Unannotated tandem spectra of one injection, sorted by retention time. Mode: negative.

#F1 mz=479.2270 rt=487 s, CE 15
m/z 138.905[515],153.128[667],169.127[667],175.027[576],182.036[455],206.900[1000],208.902[455],209.083[424],209.189[455],212.845[545],265.148[636],300.813[455],317.211[879],319.091[879],401.308[576],436.263[788],479.224[788].

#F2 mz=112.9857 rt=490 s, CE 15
m/z 97.933[358],99.926[1000].

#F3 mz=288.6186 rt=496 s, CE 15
m/z 95.953[390],96.961[1000],100.932[422],128.931[378],148.053[444],211.866[467],212.044[378],219.981[665],253.966[400],275.199[622].

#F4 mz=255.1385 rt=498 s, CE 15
m/z 115.920[457],116.930[1000],117.067[454],139.017[413],167.859[370],176.898[326],241.128[587].

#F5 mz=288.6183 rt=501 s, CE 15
m/z 96.959[1000],100.938[312],139.910[409],158.991[396],175.114[333],178.908[479],207.044[396],240.085[354].

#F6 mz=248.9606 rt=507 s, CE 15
m/z 112.985[615],184.001[885],197.073[1000],236.852[1000].

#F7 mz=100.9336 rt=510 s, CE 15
m/z 99.925[1000],100.934[1000].

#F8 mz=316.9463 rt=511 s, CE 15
m/z 96.962[717],99.927[1000],112.986[348],114.934[435],116.930[382],146.926[348],184.035[630],199.101[630],228.981[587],229.087[609],237.965[370],274.793[543],301.138[413].

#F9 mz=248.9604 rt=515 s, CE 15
m/z 108.840[600],157.871[760],159.890[1000].

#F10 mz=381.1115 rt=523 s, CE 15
m/z 129.947[420],136.910[420],157.054[300],176.979[740],183.013[560],223.889[460],224.931[300],229.975[360],248.965[920],293.162[460],300.776[420],302.006[460],318.837[340],357.114[300],381.114[1000].

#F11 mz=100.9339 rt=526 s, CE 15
m/z 99.923[667],100.927[1000].

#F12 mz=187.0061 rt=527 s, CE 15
m/z 107.050[1000],187.008[519].

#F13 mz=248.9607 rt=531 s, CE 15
m/z 63.874[742],140.867[900],183.870[1000],235.010[700].

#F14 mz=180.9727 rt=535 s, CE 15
m/z 54.832[590],99.926[1000],117.647[385].

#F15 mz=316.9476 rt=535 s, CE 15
m/z 99.926[1000],116.930[600],132.048[880],213.060[640],301.117[600].

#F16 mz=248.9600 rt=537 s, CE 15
m/z 120.060[275],147.078[160],148.897[234],156.066[255],159.891[177],164.071[160],197.775[160],205.122[426],205.159[202],212.967[223],220.097[532],220.144[255],234.113[1000],235.119[340].

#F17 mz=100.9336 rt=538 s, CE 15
m/z 99.926[1000].

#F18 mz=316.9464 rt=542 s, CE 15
m/z 112.984[463],116.930[1000],138.890[296],162.892[315],180.899[389],189.139[296],226.875[370],232.832[463],250.028[352],252.843[481],289.082[556].

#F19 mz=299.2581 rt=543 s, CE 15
m/z 84.937[129],99.928[509],100.930[156],116.929[1000],118.921[156],129.935[163],138.914[203],163.086[183],171.046[143],185.008[136],199.062[197],210.123[122],214.910[175],254.907[285],256.109[109],281.086[109],297.238[129],299.256[937].

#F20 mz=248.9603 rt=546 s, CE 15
m/z 171.069[117],184.003[203],189.128[117],193.873[136],205.161[1000],206.162[284],232.990[101].

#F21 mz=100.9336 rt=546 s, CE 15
m/z 99.923[1000],99.927[136].

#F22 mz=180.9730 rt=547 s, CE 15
m/z 145.895[864],148.899[1000].

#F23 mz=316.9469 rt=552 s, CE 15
m/z 99.927[340],116.929[1000],138.889[434],141.131[604],199.850[283],271.223[453],275.199[396].

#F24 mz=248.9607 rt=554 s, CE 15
m/z 111.003[397],160.893[365],220.144[289],230.836[269],234.104[1000],235.121[327].

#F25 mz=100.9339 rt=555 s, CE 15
m/z 99.924[833],100.927[1000].

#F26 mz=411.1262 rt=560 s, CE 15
m/z 51.913[385],102.934[313],138.909[1000],140.910[663],201.132[277],207.079[482],207.857[241],216.953[313],241.185[337],253.019[313],275.027[482],285.059[301],294.071[265],309.191[687],315.256[313],325.806[518],326.802[313],368.326[626].

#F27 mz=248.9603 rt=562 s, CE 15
m/z 53.016[625],181.329[625],205.125[1000],227.367[938],235.017[500].

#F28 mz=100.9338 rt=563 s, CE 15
m/z 83.930[1000].

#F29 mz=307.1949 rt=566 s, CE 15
m/z 96.962[159],122.977[72],151.818[60],173.076[112],183.014[594],199.171[60],212.172[72],223.033[79],227.068[88],238.835[195],239.839[147],241.017[56],263.237[68],292.795[112],293.215[88],307.195[1000].

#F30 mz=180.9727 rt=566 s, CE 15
m/z 97.602[1000],145.895[821],162.899[571].

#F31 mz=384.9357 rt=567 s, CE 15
m/z 68.996[222],90.904[213],112.986[750],113.943[204],116.930[1000],136.909[491],138.911[713],142.094[167],152.021[176],188.943[343],228.069[241],254.803[176],271.044[287],274.965[713],275.794[259],275.837[231],282.809[269],298.107[204].

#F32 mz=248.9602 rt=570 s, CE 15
m/z 82.040[487],115.128[1000],124.009[385],146.966[590],151.040[461],155.035[487],180.052[590],181.055[536],195.023[385],231.039[461].

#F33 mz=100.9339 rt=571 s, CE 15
m/z 99.927[973],100.935[1000].

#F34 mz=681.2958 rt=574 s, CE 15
m/z 194.905[588],199.855[549],206.892[531],206.897[724],238.835[922],238.932[667],267.200[588],294.865[667],309.861[549],339.200[824],349.917[980],395.244[608],542.832[706],547.035[1000],582.675[725],615.927[804],638.341[569],640.663[569].

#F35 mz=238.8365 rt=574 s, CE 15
m/z 97.030[164],115.917[172],115.920[371],116.104[146],132.900[200],148.902[273],150.915[1000],172.005[163],238.839[191].

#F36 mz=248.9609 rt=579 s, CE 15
m/z 99.925[890],146.904[586],160.018[1000],211.874[689].

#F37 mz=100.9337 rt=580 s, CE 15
m/z 83.931[724],92.928[621],100.935[1000].

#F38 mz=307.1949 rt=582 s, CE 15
m/z 96.960[175],99.929[103],100.926[89],115.919[184],115.922[501],117.918[76],183.012[134],199.172[168],199.845[62],228.079[76],237.839[65],238.835[811],239.840[117],239.992[127],246.840[65],251.074[76],277.860[65],307.197[1000].

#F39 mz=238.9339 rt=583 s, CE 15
m/z 84.940[165],99.925[242],100.925[217],115.921[1000],116.928[144],132.906[156],133.907[234],142.922[165],148.902[130],153.001[270],208.045[217],212.869[122].

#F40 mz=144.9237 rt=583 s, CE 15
m/z 85.937[1000].

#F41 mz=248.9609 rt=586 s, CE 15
m/z 99.927[1000],116.036[739],135.044[556],203.954[556].

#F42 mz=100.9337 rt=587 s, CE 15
m/z 83.929[1000].

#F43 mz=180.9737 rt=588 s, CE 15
m/z 109.018[889],166.864[1000].

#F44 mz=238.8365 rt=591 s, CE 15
m/z 82.085[419],99.927[290],100.113[108],115.924[156],118.899[95],141.032[101],142.922[149],150.915[135],159.890[122],225.108[176],238.833[1000].

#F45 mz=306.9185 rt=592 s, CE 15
m/z 96.959[150],98.956[70],99.928[181],114.926[168],115.923[131],116.930[178],117.918[107],138.910[75],149.971[70],166.028[122],167.063[210],199.170[336],200.173[107],238.836[1000],239.837[206],241.218[70],293.253[164].

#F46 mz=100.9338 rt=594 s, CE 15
m/z 83.932[1000],100.933[568].

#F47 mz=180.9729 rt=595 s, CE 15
m/z 71.016[1000],113.001[320].

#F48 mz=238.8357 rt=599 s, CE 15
m/z 99.926[622],101.926[167],112.041[118],115.919[1000],115.925[245],119.051[327],127.057[126],148.902[160],177.041[277],223.029[126],238.837[378].

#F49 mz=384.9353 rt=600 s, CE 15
m/z 78.029[447],83.930[197],99.926[211],100.933[408],116.928[947],117.931[211],134.962[276],196.946[645],205.162[1000],230.778[276],236.839[290],283.270[316],329.137[184],339.202[619],341.198[645].

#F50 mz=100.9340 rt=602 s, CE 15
m/z 83.932[1000],100.935[517].

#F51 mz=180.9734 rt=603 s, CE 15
m/z 68.269[1000],89.047[517],99.925[814].

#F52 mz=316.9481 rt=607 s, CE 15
m/z 100.935[733],110.092[578],112.985[686],114.933[355],116.928[1000],131.955[400],138.912[333],167.009[333],168.072[444],181.046[867],206.895[333],207.868[355],237.151[444],272.068[422].

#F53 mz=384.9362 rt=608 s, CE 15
m/z 112.984[768],116.930[317],145.050[375],172.866[342],196.865[836],229.912[357],255.234[615],263.089[342],292.149[461],297.155[324],309.127[324],312.174[478],322.163[543],339.154[683],340.170[375],341.165[1000],341.173[673],355.127[956].

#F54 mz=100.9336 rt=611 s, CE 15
m/z 84.931[875],100.936[1000].

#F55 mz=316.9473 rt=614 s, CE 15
m/z 86.995[775],91.055[566],116.930[1000],118.121[375],148.065[750],181.038[700],257.154[525],289.112[675],298.833[425].

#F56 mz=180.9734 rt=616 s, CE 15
m/z 56.949[667],99.927[1000],118.900[355].

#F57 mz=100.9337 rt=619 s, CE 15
m/z 84.932[600],100.934[1000].

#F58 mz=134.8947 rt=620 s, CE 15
m/z 99.928[560],101.109[1000],114.090[760].

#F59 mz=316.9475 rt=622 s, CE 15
m/z 112.984[387],114.936[871],116.930[1000],148.985[597],193.066[355],203.938[242],243.029[371],267.793[419].

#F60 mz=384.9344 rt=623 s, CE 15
m/z 100.934[387],101.026[500],108.991[288],109.987[425],112.985[1000],116.930[337],117.927[288],176.974[275],187.942[600],283.084[262],313.175[438],348.754[300].

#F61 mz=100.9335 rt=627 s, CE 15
m/z 55.003[1000].

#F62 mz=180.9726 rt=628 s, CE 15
m/z 113.097[958],139.042[1000].

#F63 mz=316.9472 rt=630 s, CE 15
m/z 99.929[398],100.934[500],112.985[660],116.928[520],119.161[1000],151.875[480],185.007[500],235.092[720],247.017[300].

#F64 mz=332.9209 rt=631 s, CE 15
m/z 96.962[250],116.928[94],129.977[99],131.047[89],142.989[141],201.005[365],224.878[208],235.139[109],265.149[1000],266.146[151],266.154[115],303.025[172].

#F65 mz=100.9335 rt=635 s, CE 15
m/z 64.274[389],83.932[968],89.605[417],100.932[1000].

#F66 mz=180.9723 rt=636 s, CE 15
m/z 109.017[626],116.927[319],169.603[1000].

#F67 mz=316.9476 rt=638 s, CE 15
m/z 106.863[149],112.985[236],113.102[188],116.929[1000],136.016[238],141.091[198],167.032[555],228.957[139].

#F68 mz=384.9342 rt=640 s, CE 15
m/z 112.985[1000],134.061[389],159.891[168],188.010[248],192.039[142],198.033[195],238.100[159],271.080[212],283.205[283],285.089[203],347.189[434].

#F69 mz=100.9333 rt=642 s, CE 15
m/z 56.986[1000],83.930[397],100.930[397].

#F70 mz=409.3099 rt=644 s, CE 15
m/z 102.932[82],138.906[46],200.850[40],206.896[73],209.078[48],283.261[50],283.268[40],319.757[38],335.236[255],336.243[46],337.215[40],356.104[67],367.195[113],372.993[42],377.956[38],395.780[42],403.312[75],409.312[1000].

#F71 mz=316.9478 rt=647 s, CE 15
m/z 87.045[438],100.134[1000],112.985[316],173.003[263],178.873[421],184.032[351],195.064[246],206.898[597],214.913[316],274.081[263],278.064[386].

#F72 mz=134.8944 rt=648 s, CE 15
m/z 92.027[190],99.925[1000],101.923[241],134.893[190].

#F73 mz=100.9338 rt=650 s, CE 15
m/z 99.926[1000],100.928[750],100.933[875].

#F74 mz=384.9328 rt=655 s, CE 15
m/z 181.046[428],206.895[771],238.833[457],265.153[428],296.803[428],340.195[886],348.063[1000].

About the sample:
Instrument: Waters SYNAPT G2-S
